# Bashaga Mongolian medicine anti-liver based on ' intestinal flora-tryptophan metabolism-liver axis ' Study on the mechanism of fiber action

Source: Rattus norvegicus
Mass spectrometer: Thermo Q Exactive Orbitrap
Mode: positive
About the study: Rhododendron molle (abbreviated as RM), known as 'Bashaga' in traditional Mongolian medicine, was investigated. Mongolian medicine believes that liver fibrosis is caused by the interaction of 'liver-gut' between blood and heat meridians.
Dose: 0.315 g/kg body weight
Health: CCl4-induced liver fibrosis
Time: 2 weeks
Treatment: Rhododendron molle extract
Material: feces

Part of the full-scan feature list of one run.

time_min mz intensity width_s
0.07 142.967 1.3e6 69
0.07 259.894 1.1e6 13
0.07 154.967 1.0e6 25
0.07 241.884 9.3e5 13
0.07 149.940 8.3e5 67
0.07 236.878 6.7e5 11
0.07 253.880 6.0e5 13
0.07 270.315 4.7e5 8
0.07 172.956 4.7e5 67
0.07 235.870 2.5e5 13
0.11 176.959 1.3e6 67
0.14 131.930 9.7e5 67
0.25 107.951 8.2e5 11
0.28 143.959 2.2e6 58
0.28 111.969 1.7e6 32
0.36 427.357 2.0e5 17
0.72 155.975 1.1e6 77
0.72 116.972 4.4e5 39
0.75 111.969 1.4e6 26
0.86 140.951 1.3e6 63
0.86 125.986 5.2e5 24
0.86 141.953 3.5e5 28
1.01 159.962 2.3e5 30
1.08 145.954 7.0e5 21
1.15 244.947 1.1e6 13
1.15 146.165 9.7e5 17
1.15 214.912 7.9e5 10
1.15 110.005 6.7e5 6
1.15 128.013 3.7e5 8
1.15 330.931 2.5e5 8
1.15 222.938 2.2e5 10
1.15 223.928 2.1e5 10
1.19 101.026 2.6e6 8
1.19 234.961 2.1e6 8
1.19 169.046 2.0e6 10
1.19 147.031 2.0e6 10
1.19 400.939 1.7e6 8
1.19 258.990 1.5e6 10
1.19 190.989 1.5e6 10
1.19 235.974 1.5e6 10
1.19 265.015 1.5e6 8
1.19 156.014 1.4e6 10
1.19 182.962 1.4e6 10
1.19 143.997 1.4e6 6
1.19 142.035 1.3e6 10
1.19 102.971 1.2e6 8
1.19 263.010 1.2e6 10
1.19 268.948 1.2e6 8
1.19 114.988 1.2e6 10
1.19 141.051 1.2e6 8
1.19 287.959 1.2e6 8
1.19 318.908 1.1e6 10
1.19 123.014 1.1e6 10
1.19 288.955 9.7e5 8
1.19 272.903 9.5e5 15
1.19 149.953 9.3e5 8
1.19 222.979 8.6e5 8
1.19 217.004 8.6e5 8
1.19 261.005 8.5e5 8
1.19 124.041 7.3e5 8
1.19 198.940 7.2e5 10
1.19 147.025 7.2e5 10
1.19 240.953 7.1e5 10
1.19 230.928 7.1e5 10
1.19 304.969 6.9e5 8
1.19 402.936 6.5e5 8
1.19 257.977 6.4e5 8
1.19 258.963 5.9e5 8
1.19 151.950 5.7e5 8
1.19 174.025 5.4e5 10
1.19 245.995 5.1e5 8
1.19 269.949 5.1e5 6
1.19 191.989 4.9e5 8
1.19 386.883 4.8e5 8
1.19 266.016 4.7e5 8
1.19 253.943 4.4e5 10
1.19 267.013 4.2e5 8
1.19 239.967 4.1e5 8
1.19 260.010 4.1e5 8
1.19 235.015 4.1e5 8
1.19 192.986 3.9e5 8
1.19 184.960 3.7e5 8
1.19 242.951 3.7e5 8
1.19 214.005 3.4e5 8
1.19 120.981 3.4e5 8
1.19 119.019 3.2e5 8
1.19 246.978 3.0e5 10
1.19 160.046 2.9e5 10
1.19 204.968 2.7e5 6
1.19 248.938 2.5e5 15
1.19 162.994 2.5e5 8
1.19 260.924 2.5e5 8
1.19 156.051 2.3e5 8
1.22 143.959 1.5e6 11
1.22 221.931 1.5e6 13
1.22 128.015 1.4e6 8
1.22 149.030 1.3e6 10
1.22 248.900 9.2e5 13
1.22 300.898 8.9e5 10
1.22 249.926 7.9e5 10
1.22 230.890 6.9e5 10
1.22 133.017 5.8e5 8
1.22 270.945 4.6e5 10
1.22 227.944 4.4e5 13
1.22 290.914 4.4e5 13
1.22 317.900 4.1e5 10
1.22 183.963 4.0e5 11
1.22 265.007 4.0e5 8
1.22 159.149 3.9e5 8
1.22 153.949 3.6e5 6
1.22 124.087 2.8e5 8
1.22 245.955 2.5e5 8
1.22 108.962 2.5e5 11
1.22 114.040 2.4e5 8
1.22 176.933 2.4e5 10
1.22 271.954 2.1e5 8
1.26 116.071 2.0e6 6
1.26 133.097 1.7e6 6
1.26 109.076 1.6e6 8
1.26 129.102 8.9e5 8
1.26 131.129 8.8e5 6
1.26 161.129 5.7e5 11
1.26 115.087 5.2e5 6
1.26 218.150 4.0e5 21
1.26 215.150 3.5e5 8
1.26 349.850 2.0e5 15
1.29 215.088 1.5e6 8
1.29 112.112 7.8e5 15
1.29 301.073 5.5e5 8
1.29 317.115 5.1e5 9
1.29 272.944 4.8e5 8
1.29 248.161 2.9e5 13
1.33 239.150 1.4e6 9
1.33 139.915 1.4e6 11
1.33 223.025 8.8e5 6
1.33 227.115 5.4e5 9
1.33 175.144 4.6e5 15
1.33 247.038 3.8e5 11
1.33 226.953 2.8e5 11
1.33 290.207 2.0e5 9
1.36 241.166 1.4e6 9
1.36 156.077 1.2e6 15
1.36 182.093 1.1e6 11
1.36 171.149 9.5e5 15
1.36 170.093 8.5e5 15
1.36 210.124 3.8e5 13
1.36 110.072 3.0e5 17
1.36 167.118 2.4e5 11
1.40 187.144 2.0e6 13
1.40 269.161 1.7e6 13
1.40 175.119 9.3e5 13
1.40 392.166 8.2e5 13
1.40 162.076 6.8e5 34
1.40 259.069 5.8e5 9
1.40 203.139 4.5e5 13
1.40 309.166 4.5e5 17
1.40 280.129 3.9e5 9
1.40 210.087 3.3e5 13
1.40 106.087 3.1e5 9
1.40 255.182 2.9e5 9
1.40 123.595 2.8e5 9
1.40 288.119 2.3e5 21
1.40 319.150 2.2e5 11
1.40 272.197 2.2e5 15
1.40 342.140 2.1e5 11
1.43 106.050 1.9e6 11
1.43 273.144 1.6e6 13
1.43 291.155 1.2e6 13
1.43 262.049 1.2e6 11
1.43 105.111 8.9e5 9
1.43 124.043 8.2e5 6
1.43 189.980 7.6e5 9
1.43 280.166 5.1e5 15
1.43 126.022 3.7e5 9
1.43 175.964 3.5e5 9
1.43 233.022 2.3e5 7
1.43 247.185 2.1e5 32
1.43 184.108 2.1e5 9
1.43 329.655 2.0e5 11
1.47 167.074 2.4e6 11
1.47 147.077 2.3e6 11
1.47 219.027 2.1e6 9
1.47 189.135 2.0e6 11
1.47 134.045 1.2e6 9
1.47 136.097 4.4e5 13
1.47 193.930 4.0e5 52
1.47 210.043 3.5e5 8
1.47 166.108 3.0e5 15
1.47 276.156 2.6e5 15
1.47 246.156 2.4e5 13
1.47 211.941 2.0e5 13
1.47 142.049 1.9e5 19
1.51 270.967 2.5e6 8
1.51 231.145 2.4e6 6
1.51 118.087 2.1e6 6
1.51 134.060 1.8e6 8
1.51 289.151 1.5e6 8
1.51 198.085 1.5e6 8
1.51 249.127 1.3e6 8
1.51 131.930 1.2e6 8
